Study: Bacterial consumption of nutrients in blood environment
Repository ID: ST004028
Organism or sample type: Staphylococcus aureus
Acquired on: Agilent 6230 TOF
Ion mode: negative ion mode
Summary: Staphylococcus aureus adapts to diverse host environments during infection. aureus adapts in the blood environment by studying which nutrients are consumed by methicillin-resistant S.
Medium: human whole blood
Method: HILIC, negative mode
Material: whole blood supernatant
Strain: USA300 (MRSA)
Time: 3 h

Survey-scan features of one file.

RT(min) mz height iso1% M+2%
4.92 368.919 4.3e4 17 -
4.93 132.920 8.3e4 - -
4.95 134.886 2.1e5 - -
4.95 136.885 7.4e4 - -
4.95 237.952 6.2e4 - -
4.95 701.190 5.6e4 30 45
4.95 711.218 5.0e4 32 11
4.98 217.008 9.1e4 - -
4.98 214.925 5.8e4 - -
5.05 287.049 1.8e5 - -
5.05 195.025 1.2e5 7 -
5.07 246.021 1.0e5 11 -
5.07 265.067 9.6e4 - -
5.07 114.996 6.1e4 - -
5.07 231.950 4.9e4 - -
5.08 132.029 3.2e6 6 1
5.08 88.040 8.6e4 - -
5.08 425.178 7.5e4 33 -
5.10 301.065 1.6e5 14 -
5.12 279.086 7.7e4 - -
5.15 355.135 6.9e4 20 -
5.15 406.134 4.7e4 - -
5.15 328.116 4.6e4 - -
5.17 439.193 1.6e5 21 6
5.17 292.138 5.9e4 - -
5.20 146.044 6.2e6 6 1
5.20 293.099 5.3e5 14 6
5.20 315.080 4.3e5 13 -
5.20 245.970 1.4e5 21 11
5.20 337.062 1.4e5 14 -
5.20 102.055 1.1e5 7 -
5.20 506.097 1.1e5 20 -
5.20 458.220 8.7e4 33 -
5.20 472.236 7.6e4 33 -
5.20 528.079 6.6e4 20 -
5.20 128.034 6.1e4 - -
5.20 484.116 5.6e4 20 -
5.20 322.006 4.6e4 - -
5.20 697.114 3.8e4 29 -
5.22 209.040 6.1e5 7 -
5.22 191.018 1.2e5 - -
5.22 392.164 6.3e4 - -
5.22 318.110 4.2e4 26 -
5.23 260.038 5.5e5 - -
5.23 279.096 6.4e4 - -
5.23 308.107 5.9e4 - -
5.25 245.113 3.0e5 13 -
5.25 233.072 2.3e5 10 -
5.25 247.092 1.6e5 - -
5.25 275.087 1.4e5 15 7
5.25 359.106 8.0e4 - -
5.25 281.092 5.9e4 - -
5.25 219.062 5.6e4 - -
5.27 132.867 2.2e5 - -
5.28 134.865 2.4e5 - -
5.28 197.963 9.5e4 - -
5.28 136.861 8.8e4 - -
5.28 208.972 6.9e4 - -
5.28 813.470 5.5e4 57 -
5.30 118.050 1.0e6 - -
5.30 142.981 5.7e5 7 47
5.30 104.035 3.6e5 - -
5.30 254.025 2.8e5 - -
5.30 216.032 1.5e5 - -
5.30 240.009 1.1e5 - -
5.30 425.238 8.1e4 - -
5.30 159.075 6.6e4 - -
5.30 204.965 5.7e4 - -
5.30 222.954 5.6e4 - -
5.30 72.009 5.5e4 - -
5.30 409.244 5.4e4 - -
5.30 649.512 5.0e4 42 -
5.30 130.086 4.8e4 - -
5.30 570.328 4.7e4 38 -
5.30 220.957 4.4e4 - -
5.30 545.280 4.1e4 32 -
5.30 140.985 4.0e4 - -
5.32 226.044 3.4e5 - -
5.32 186.037 2.4e5 - -
5.32 172.022 1.8e5 - -
5.32 237.087 8.6e4 - -
5.32 112.042 7.7e4 - -
5.32 116.071 6.8e4 - -
5.32 129.975 6.7e4 - -
5.32 745.483 5.2e4 57 -
5.32 314.170 4.8e4 - -
5.32 437.275 4.1e4 - -
5.33 180.971 4.8e5 3 -
5.33 505.331 1.7e5 38 10
5.33 459.325 1.5e5 37 10
5.33 223.044 7.4e4 - -
5.33 252.046 6.9e4 - -
5.33 184.059 5.9e4 - -
5.33 155.056 5.2e4 - -
5.35 119.036 1.5e5 - -
5.35 224.016 4.6e4 - -
5.43 132.922 5.6e4 - -
5.45 452.921 1.3e5 10 -
5.50 588.896 1.6e5 - -
5.50 316.946 1.3e5 8 3
